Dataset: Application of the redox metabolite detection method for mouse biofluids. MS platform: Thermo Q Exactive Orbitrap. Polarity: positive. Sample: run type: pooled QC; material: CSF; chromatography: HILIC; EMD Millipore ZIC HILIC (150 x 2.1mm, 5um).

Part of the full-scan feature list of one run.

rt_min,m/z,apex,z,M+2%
10.87,558.980,4.8e4,-,-
10.87,209.154,4.1e4,-,-
10.87,448.119,4.0e4,-,-
10.87,600.519,4.0e4,-,-
10.87,182.012,3.9e4,-,-
10.87,144.102,3.7e4,-,-
10.87,329.029,3.1e4,-,-
10.87,138.091,2.8e4,-,-
10.87,157.122,2.4e4,-,-
10.87,314.146,2.2e4,-,-
10.90,216.018,9.7e4,-,-
10.90,706.984,9.6e4,-,-
10.90,254.087,7.8e4,-,-
10.90,498.961,5.8e4,-,-
10.90,241.067,5.8e4,-,-
10.90,728.965,5.4e4,-,-
10.90,257.044,5.1e4,-,-
10.90,469.000,5.0e4,-,-
10.90,691.006,4.7e4,-,-
10.90,367.098,4.7e4,-,-
10.90,758.220,4.1e4,-,-
10.90,734.980,3.9e4,-,-
10.90,684.999,3.9e4,-,-
10.90,580.960,3.8e4,-,-
10.90,311.028,3.6e4,-,-
10.90,612.181,2.9e4,-,-
10.90,115.075,2.8e4,-,-
10.90,154.086,2.6e4,-,-
10.90,120.065,2.3e4,-,-
10.94,246.985,1.0e5,-,-
10.94,598.000,8.0e4,-,-
10.94,174.992,5.0e4,-,-
10.94,349.087,4.3e4,-,-
10.94,408.272,4.0e4,-,-
10.94,330.029,4.0e4,-,-
10.94,626.031,3.9e4,-,-
10.94,431.384,3.6e4,-,-
10.94,436.932,3.4e4,-,-
10.94,313.051,3.2e4,-,-
10.94,124.024,3.1e4,-,-
10.94,220.177,2.8e4,-,-
10.94,166.046,2.7e4,-,-
10.94,332.999,2.5e4,-,-
10.94,445.119,2.3e4,-,-
10.94,194.154,2.3e4,-,-
10.98,387.064,1.1e5,-,-
10.98,268.967,1.1e5,-,-
10.98,504.980,9.6e4,-,-
10.98,313.066,8.7e4,-,-
10.98,391.044,8.6e4,-,-
10.98,226.056,6.9e4,-,-
10.98,366.086,5.6e4,-,-
10.98,389.017,5.0e4,-,-
10.98,293.098,5.0e4,-,-
10.98,712.999,4.9e4,-,-
10.98,394.352,4.8e4,-,-
10.98,331.077,4.4e4,-,-
10.98,214.180,4.4e4,-,-
10.98,493.408,3.3e4,-,-
10.98,588.446,3.2e4,-,-
10.98,168.123,3.1e4,-,-
10.98,253.179,3.1e4,-,-
10.98,334.984,3.0e4,-,-
10.98,230.140,2.9e4,-,-
10.98,106.086,2.9e4,-,-
10.98,160.181,2.9e4,-,-
10.98,362.211,2.6e4,-,-
10.98,471.105,2.5e4,-,-
10.98,317.033,2.3e4,-,-
10.98,109.101,2.3e4,-,-
11.01,389.080,9.9e4,-,-
11.01,210.061,7.5e4,-,-
11.01,395.999,3.2e4,-,-
11.01,168.138,2.4e4,-,-
11.01,208.045,2.3e4,-,-
11.05,196.982,6.0e4,-,-
11.05,468.389,3.9e4,-,-
11.05,364.136,3.9e4,-,-
11.05,380.337,3.8e4,-,-
11.05,287.221,3.5e4,-,-
11.05,166.107,3.5e4,-,-
11.05,233.174,3.2e4,-,-
11.05,177.051,2.9e4,-,-
11.05,480.233,2.6e4,-,-
11.05,400.254,2.5e4,-,-
11.05,139.075,2.3e4,-,-
11.09,490.124,6.6e4,-,-
11.09,435.300,6.6e4,-,-
11.09,309.984,6.3e4,-,-
11.09,472.339,4.8e4,-,-
11.09,340.267,4.3e4,-,-
11.09,535.265,3.9e4,-,-
11.09,356.966,3.8e4,-,-
11.09,125.107,3.5e4,-,-
11.09,256.263,3.4e4,-,-
11.09,244.190,3.0e4,-,-
11.09,340.393,2.9e4,-,-
11.09,190.050,2.9e4,-,-
11.09,172.097,2.9e4,-,-
11.09,154.134,2.8e4,-,-
11.09,180.087,2.7e4,-,-
11.09,237.169,2.4e4,-,-
11.09,220.133,2.4e4,-,-
11.09,230.175,2.3e4,-,-
11.09,280.162,2.1e4,-,-
11.09,123.080,1.9e4,-,-
11.12,372.951,4.7e4,-,-
11.12,226.159,3.2e4,-,-
11.12,570.457,3.2e4,-,-
11.12,758.219,2.8e4,-,-
11.12,128.071,2.3e4,-,-
11.12,118.068,2.1e4,-,-
11.16,350.155,4.1e4,-,-
11.16,406.059,2.9e4,-,-
11.16,183.102,2.5e4,-,-
11.20,327.079,7.5e4,-,-
11.20,305.097,7.1e4,-,-
11.20,415.211,6.2e4,-,-
11.20,294.007,5.6e4,-,-
11.20,361.365,3.8e4,-,-
11.20,374.062,3.7e4,-,-
11.20,170.129,3.4e4,-,-
11.20,178.035,3.3e4,-,-
11.20,206.067,3.2e4,-,-
11.20,140.118,3.2e4,-,-
11.20,150.027,2.9e4,-,-
11.20,198.001,2.8e4,-,-
11.20,117.139,2.7e4,-,-
11.20,360.977,2.6e4,-,-
11.20,222.113,2.4e4,-,-
11.20,147.102,2.2e4,-,-
11.23,240.033,4.9e4,-,-
11.23,125.038,4.4e4,-,-
11.23,292.973,4.3e4,-,-
11.23,149.060,3.6e4,-,-
11.23,113.060,3.5e4,-,-
11.23,252.159,3.2e4,-,-
11.23,432.238,2.2e4,-,-
11.23,533.387,2.1e4,-,-
11.23,180.110,2.1e4,-,-
11.23,153.127,2.1e4,-,-
11.23,612.180,1.9e4,-,-
11.27,205.155,4.3e4,-,-
11.27,427.094,3.3e4,-,-
11.27,188.129,2.3e4,-,-
11.27,138.091,2.2e4,-,-
11.31,162.099,3.6e4,-,-
11.31,317.149,3.1e4,-,-
11.31,96.957,3.1e4,-,-
11.31,166.064,2.5e4,-,-
11.31,238.180,2.2e4,-,-
11.31,211.169,2.0e4,-,-
11.34,260.197,6.1e4,-,-
11.34,308.950,5.1e4,-,-
11.34,74.099,4.1e4,-,-
11.34,203.007,3.7e4,-,-
11.38,139.018,1.2e5,-,-
11.38,421.321,3.6e4,-,-
11.41,155.118,1.0e5,-,-
11.41,167.081,8.7e4,-,-
11.41,221.110,8.5e4,-,-
11.41,84.044,8.0e4,-,-
11.41,240.142,7.5e4,-,-
11.41,118.086,7.5e4,-,-
11.41,87.092,6.2e4,-,-
11.41,101.071,6.2e4,-,-
11.41,268.104,6.1e4,-,-
11.41,166.098,5.7e4,-,-
11.41,127.087,5.6e4,-,-
11.41,294.227,4.4e4,-,-
11.41,114.066,4.2e4,-,-
11.41,144.102,3.8e4,-,-
11.41,140.126,3.7e4,-,-
11.41,557.246,3.6e4,-,-
11.41,158.118,3.3e4,-,-
11.41,162.929,3.2e4,-,-
11.41,117.139,3.2e4,-,-
11.41,358.980,3.2e4,-,-
11.41,332.999,3.2e4,-,-
11.41,107.070,3.2e4,-,-
11.41,400.254,3.1e4,-,-
11.41,472.339,2.8e4,-,-
11.41,612.181,2.8e4,-,-
11.41,261.121,2.7e4,-,-
11.41,332.005,2.6e4,-,-
11.41,120.044,2.5e4,-,-
11.41,236.113,2.4e4,-,-
11.41,203.143,2.3e4,-,-
11.41,197.154,2.2e4,-,-
11.41,139.087,2.2e4,-,-
11.41,129.103,2.2e4,-,-
11.41,194.154,2.1e4,-,-
11.45,265.111,6.3e4,-,-
11.45,214.032,3.8e4,-,-
11.45,186.944,2.7e4,-,-
11.45,109.101,2.4e4,-,-
11.49,142.948,8.4e4,-,-
11.49,202.922,4.8e4,-,-
11.49,136.950,4.2e4,-,-
11.49,177.055,3.9e4,-,-
